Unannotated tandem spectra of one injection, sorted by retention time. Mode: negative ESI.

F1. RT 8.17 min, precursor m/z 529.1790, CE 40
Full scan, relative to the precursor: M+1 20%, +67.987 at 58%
[72.0631, 37], [78.9579, 78], [110.9840, 58], [152.9937, 52], [202.0951, 44], [219.0085, 278], [225.1858, 999], [265.1489, 52], [265.2658, 39], [302.1471, 42], [310.8539, 38], [353.8470, 47], [393.2050, 404], [461.1928, 235]

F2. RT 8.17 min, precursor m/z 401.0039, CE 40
[96.9589, 428], [112.9841, 60], [220.1451, 77], [220.1710, 49], [265.1478, 999], [332.9990, 23], [333.1344, 154], [340.9858, 65], [360.9920, 27]

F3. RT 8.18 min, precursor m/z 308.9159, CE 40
[79.0200, 102], [104.9527, 999], [112.9847, 126], [113.8575, 107], [115.8970, 104], [204.9888, 378], [219.0239, 407], [219.0507, 462], [224.9961, 197], [240.9872, 178], [260.0049, 114], [268.9865, 109], [288.9905, 294]

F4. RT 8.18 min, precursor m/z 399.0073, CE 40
[78.9577, 470], [92.9277, 708], [96.9588, 715], [100.0686, 388], [110.9744, 566], [148.9174, 417], [194.9227, 649], [219.0011, 453], [219.0392, 999], [224.8308, 672], [265.1466, 949], [338.9875, 569], [358.9919, 630], [378.9958, 469]

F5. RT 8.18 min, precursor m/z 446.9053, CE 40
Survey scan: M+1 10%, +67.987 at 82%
[78.9577, 61], [92.0073, 28], [128.9975, 28], [146.9602, 490], [147.0460, 33], [152.9947, 131], [174.9552, 999], [219.0810, 126], [219.1062, 166], [242.9434, 422], [265.1481, 36], [310.9307, 77], [379.1868, 63]

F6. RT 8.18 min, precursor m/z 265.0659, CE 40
[96.9591, 999]

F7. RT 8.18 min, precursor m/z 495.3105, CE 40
[78.9577, 207], [79.9559, 160], [88.9087, 88], [94.9798, 148], [97.9282, 67], [112.9845, 201], [122.0656, 71], [148.0376, 73], [152.9947, 311], [182.0487, 999], [222.9606, 135], [227.2002, 178], [241.9790, 91], [267.2332, 325], [290.9487, 111], [435.2936, 85]

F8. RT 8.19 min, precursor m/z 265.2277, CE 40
[96.9591, 999]

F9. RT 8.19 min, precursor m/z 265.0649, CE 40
[96.9592, 999]

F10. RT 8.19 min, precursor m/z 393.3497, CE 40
[78.9578, 26], [110.9841, 25], [185.0211, 25], [225.1860, 999], [226.1889, 46]

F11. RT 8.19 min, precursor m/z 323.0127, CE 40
[96.9588, 566], [154.9931, 93], [167.9386, 78], [185.8909, 87], [198.9974, 93], [251.0791, 83], [262.9931, 158], [265.1483, 999], [302.9867, 213]

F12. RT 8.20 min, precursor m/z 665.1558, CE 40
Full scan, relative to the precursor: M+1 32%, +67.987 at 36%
[112.9848, 290], [225.1855, 999], [393.2054, 166], [461.1949, 435], [611.9099, 125]

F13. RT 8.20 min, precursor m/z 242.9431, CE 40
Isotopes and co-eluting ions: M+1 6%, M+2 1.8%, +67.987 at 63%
[118.9651, 165], [146.9601, 762], [160.9762, 25], [174.9552, 999], [220.9224, 26], [220.9466, 21]

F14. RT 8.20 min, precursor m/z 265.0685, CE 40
[96.9591, 999]

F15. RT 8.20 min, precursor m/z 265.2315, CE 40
[96.9591, 999]

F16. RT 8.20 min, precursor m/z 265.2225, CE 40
[95.9332, 22], [96.9592, 999]

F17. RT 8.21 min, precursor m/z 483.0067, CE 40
[78.9578, 390], [152.9952, 629], [158.8080, 138], [224.8333, 227], [227.2012, 999], [228.2060, 277], [424.2473, 295]

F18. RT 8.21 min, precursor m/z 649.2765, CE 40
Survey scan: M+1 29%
[75.0737, 77], [78.9579, 999], [96.9688, 78], [152.9949, 472], [159.8636, 74], [171.0048, 349], [218.7978, 500], [218.8205, 193], [421.2399, 116], [649.2833, 249]

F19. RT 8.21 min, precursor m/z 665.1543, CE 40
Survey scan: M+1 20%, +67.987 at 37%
[106.0181, 147], [112.9844, 406], [220.9258, 455], [220.9509, 384], [225.1849, 999], [393.2050, 347], [461.1919, 509], [486.2891, 156]

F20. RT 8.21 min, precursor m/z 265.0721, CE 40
[95.9333, 27], [96.9591, 999]

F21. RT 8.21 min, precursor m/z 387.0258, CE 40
[55.9916, 430], [112.9845, 969], [114.9887, 494], [136.8940, 554], [219.1167, 458], [219.1488, 913], [224.8257, 999], [252.9910, 436], [326.9859, 557]

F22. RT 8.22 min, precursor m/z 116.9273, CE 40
[99.9246, 178], [100.9247, 31], [116.9277, 999]

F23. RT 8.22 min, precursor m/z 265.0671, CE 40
[95.9333, 40], [96.9591, 999]

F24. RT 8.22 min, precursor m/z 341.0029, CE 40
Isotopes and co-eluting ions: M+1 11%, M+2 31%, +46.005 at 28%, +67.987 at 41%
[216.9891, 999], [236.9958, 535], [252.9897, 874], [272.2314, 511], [300.9890, 855]

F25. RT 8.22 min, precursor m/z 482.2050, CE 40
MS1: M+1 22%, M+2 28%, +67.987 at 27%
[72.9171, 31], [78.9578, 170], [125.1354, 30], [140.0119, 28], [152.9949, 287], [220.9140, 72], [220.9381, 130], [220.9782, 34], [227.2012, 999], [228.2051, 68], [266.2857, 36], [342.1691, 39], [360.6992, 34], [381.2057, 58], [424.2477, 252], [482.1996, 249]

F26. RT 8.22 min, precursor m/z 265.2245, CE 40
[95.9333, 43], [96.9591, 999]

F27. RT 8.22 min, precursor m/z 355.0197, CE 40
[78.8937, 643], [125.0963, 999], [187.0964, 985], [188.9177, 643], [190.9919, 761], [210.9975, 923], [334.9950, 813]

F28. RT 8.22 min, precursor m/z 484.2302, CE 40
[78.9578, 999], [79.1121, 75], [217.9128, 435], [217.9398, 518], [227.2012, 929], [230.8863, 91], [257.2241, 92], [424.2468, 270], [454.0715, 99], [484.2260, 355]

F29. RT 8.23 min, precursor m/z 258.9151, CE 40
[102.9476, 671], [111.0420, 304], [140.9951, 257], [146.9373, 431], [154.9918, 583], [174.9979, 667], [190.9924, 436], [191.0116, 491], [192.9883, 493], [218.7598, 269], [218.7870, 932], [218.8083, 999], [218.8293, 344], [218.9857, 493], [221.0416, 479], [221.0742, 418], [238.9932, 595]

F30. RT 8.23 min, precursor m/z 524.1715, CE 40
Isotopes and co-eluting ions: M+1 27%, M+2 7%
[78.9578, 999], [96.9684, 63], [99.9243, 146], [100.9322, 76], [114.9477, 138], [115.9196, 121], [116.9274, 80], [141.9592, 167], [152.9948, 903], [178.8833, 235], [179.8913, 270], [180.8996, 76], [196.8943, 326], [205.9309, 63], [220.9238, 158], [220.9488, 123], [227.2010, 473], [235.9196, 57], [236.9228, 57], [344.0782, 49], [378.9933, 53], [447.1224, 83], [464.1260, 64], [480.1800, 53], [487.5853, 54], [488.1514, 141], [506.1640, 99], [524.1719, 973]

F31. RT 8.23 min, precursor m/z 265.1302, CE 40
[95.9333, 53], [96.9591, 999]

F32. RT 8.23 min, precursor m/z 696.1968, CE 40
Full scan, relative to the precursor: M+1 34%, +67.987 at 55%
[78.9581, 55], [86.9385, 20], [112.9844, 240], [120.1316, 23], [196.0370, 26], [220.1740, 54], [220.2014, 68], [227.1749, 29], [227.2012, 999], [228.2052, 31], [424.2470, 270], [492.2340, 376], [509.7961, 24], [560.2169, 22], [612.8169, 21]

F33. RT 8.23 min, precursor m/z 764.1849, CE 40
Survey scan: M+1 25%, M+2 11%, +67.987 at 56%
[78.9578, 71], [86.0303, 57], [112.9844, 613], [134.0304, 64], [180.9725, 82], [227.2011, 999], [227.2245, 67], [234.2814, 55], [281.3211, 55], [424.2474, 312], [452.5153, 58], [478.2521, 68], [492.2328, 463], [625.6039, 62]

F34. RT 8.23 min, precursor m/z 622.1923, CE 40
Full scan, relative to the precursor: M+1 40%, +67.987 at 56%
[71.0128, 146], [78.9579, 971], [97.0579, 123], [103.9807, 149], [140.0117, 140], [146.9599, 225], [152.9954, 162], [164.9263, 553], [174.9554, 439], [196.0374, 831], [224.8263, 185], [224.8473, 157], [261.8097, 169], [298.0035, 191], [325.9974, 346], [347.1311, 389], [357.1628, 201], [508.1993, 999], [576.1915, 315], [587.0016, 146]

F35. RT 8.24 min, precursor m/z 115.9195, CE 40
[99.9246, 331], [100.9248, 15], [115.9197, 999]

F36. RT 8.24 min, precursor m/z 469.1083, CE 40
[56.0863, 197], [96.9587, 328], [101.8796, 164], [111.9276, 172], [220.9328, 964], [253.2666, 209], [265.1481, 999], [464.4425, 194]

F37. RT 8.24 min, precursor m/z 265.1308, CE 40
[95.9333, 68], [96.9591, 999]

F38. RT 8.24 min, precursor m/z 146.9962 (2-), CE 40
[95.5286, 76], [140.3865, 66], [161.2038, 76], [216.4468, 69], [217.6618, 121], [217.6870, 999], [246.7414, 69], [273.7314, 80], [281.9075, 80]

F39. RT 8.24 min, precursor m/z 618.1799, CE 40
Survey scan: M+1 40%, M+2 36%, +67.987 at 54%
[68.0363, 129], [78.9580, 149], [102.9559, 294], [227.2010, 999], [424.2477, 232], [482.2069, 400], [541.9593, 131]

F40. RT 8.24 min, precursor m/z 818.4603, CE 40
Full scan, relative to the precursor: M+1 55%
[90.1217, 112], [140.9000, 132], [144.1702, 114], [174.1455, 123], [218.7691, 115], [218.7890, 388], [218.8102, 478], [218.8324, 163], [225.1860, 580], [227.2013, 999], [367.3998, 127], [393.2044, 191], [424.2480, 511], [471.5302, 142]

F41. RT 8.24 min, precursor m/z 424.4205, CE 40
[78.9578, 32], [214.0481, 21], [227.2019, 999], [228.2048, 61]

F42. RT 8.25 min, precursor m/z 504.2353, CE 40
[78.9579, 689], [101.9812, 210], [128.1493, 205], [152.9948, 999], [187.8903, 247], [218.1963, 216], [218.2149, 274], [221.8074, 814], [234.1502, 260], [239.2018, 462], [436.2454, 320], [504.2357, 255]

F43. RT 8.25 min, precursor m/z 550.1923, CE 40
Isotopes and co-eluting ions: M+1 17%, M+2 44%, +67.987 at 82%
[78.9576, 61], [102.9555, 85], [152.9951, 69], [225.1865, 56], [227.2014, 999], [346.1944, 57], [412.8721, 51], [424.2466, 177], [460.3023, 59], [475.3135, 60], [482.2052, 458], [544.2762, 55]

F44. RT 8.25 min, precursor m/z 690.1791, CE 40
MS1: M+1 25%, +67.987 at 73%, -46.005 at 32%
[78.9578, 459], [96.9588, 480], [146.9602, 298], [164.9264, 446], [171.0349, 137], [174.9555, 283], [196.0376, 415], [219.2339, 536], [219.2612, 460], [227.2013, 321], [236.9488, 193], [265.1469, 999], [304.9358, 310], [344.8610, 126], [347.1296, 253], [409.1424, 118], [424.2489, 152], [508.1995, 384], [541.4703, 149], [576.1904, 392]

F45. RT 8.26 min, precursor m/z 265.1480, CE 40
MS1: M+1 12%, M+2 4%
[79.9561, 19], [95.9333, 70], [96.9590, 883], [265.1489, 999]

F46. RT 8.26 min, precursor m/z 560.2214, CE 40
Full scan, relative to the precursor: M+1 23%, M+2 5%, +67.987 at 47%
[78.9578, 48], [112.9846, 27], [196.0374, 22], [227.2013, 999], [228.2049, 22], [424.2471, 460], [492.2336, 165]

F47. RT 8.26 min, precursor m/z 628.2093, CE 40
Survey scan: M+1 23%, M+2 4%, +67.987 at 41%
[78.9579, 45], [112.9843, 121], [196.0380, 29], [227.2012, 999], [228.2050, 42], [424.2469, 466], [425.2501, 25], [492.2341, 214]

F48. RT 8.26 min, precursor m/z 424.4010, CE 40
[78.9578, 35], [214.0482, 20], [227.2017, 999], [228.2052, 38]

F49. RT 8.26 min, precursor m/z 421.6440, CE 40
[65.0730, 41], [78.9578, 378], [110.9844, 56], [152.9948, 327], [167.0102, 57], [196.0400, 47], [218.7770, 461], [225.1853, 660], [253.2171, 999], [254.2204, 143], [271.7791, 45], [416.1870, 48]

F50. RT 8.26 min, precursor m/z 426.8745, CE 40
[78.9578, 68], [227.2013, 734], [228.2047, 660], [229.2074, 999], [230.2097, 52]

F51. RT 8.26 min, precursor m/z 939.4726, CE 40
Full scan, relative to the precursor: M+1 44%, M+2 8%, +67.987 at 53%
[78.9578, 44], [214.0478, 24], [227.2012, 999], [228.2049, 29], [424.2469, 386], [492.2335, 54], [871.4833, 77]

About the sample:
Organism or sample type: Edwardsiella tarda
Instrument: Agilent 6470A
Preparation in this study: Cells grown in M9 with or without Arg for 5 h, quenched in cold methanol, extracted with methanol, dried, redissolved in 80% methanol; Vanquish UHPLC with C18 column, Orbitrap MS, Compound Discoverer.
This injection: treatment: exogenous L-arginine; medium: M9 minimal medium; time: 5 h; material: Bacterial cells; strain: ATCC 15947
Project: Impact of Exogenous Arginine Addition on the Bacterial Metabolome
